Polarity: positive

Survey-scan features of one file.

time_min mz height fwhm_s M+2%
6.70 186.968 6.4e1 6 -
6.75 622.210 1.0e2 5 -
6.75 111.020 8.6e1 8 -
6.75 184.988 6.0e1 16 -
6.75 606.211 4.7e1 6 -
6.75 112.018 3.1e1 8 -
6.77 758.083 5.4e1 7 72
6.80 140.996 4.2e1 10 -
6.89 186.971 5.7e1 5 -
6.94 186.957 3.9e1 11 -
6.95 112.019 4.5e1 6 -
7.06 139.994 3.4e1 10 -
7.07 111.020 9.3e1 5 -
7.09 143.963 1.3e2 313 -
7.12 154.971 3.1e1 16 -
7.14 137.970 4.2e1 7 -
7.14 125.966 3.1e1 4 -
7.16 141.962 4.7e1 17 -
7.36 125.968 3.2e1 90 -
7.41 184.989 6.6e1 144 -
7.41 138.982 6.6e1 90 -
7.43 111.020 6.9e1 10 -
7.43 186.972 6.1e1 14 -
7.48 137.968 5.2e1 75 -
7.52 141.962 4.9e1 25 -
7.57 145.958 6.7e1 99 -
7.60 138.982 6.8e1 36 -
7.65 139.990 3.8e1 38 -
7.67 111.021 8.0e1 9 -
7.69 133.978 4.5e1 135 -
7.72 186.961 4.5e1 11 -
7.75 154.970 3.0e1 21 -
7.82 186.973 5.7e1 10 -
7.96 141.961 4.0e1 18 -
7.99 139.989 3.5e1 9 -
8.01 145.958 7.0e1 35 -
8.09 186.972 5.1e1 5 -
8.16 140.997 4.8e1 12 -
8.21 113.966 5.7e1 142 -
8.26 111.020 1.1e2 5 -
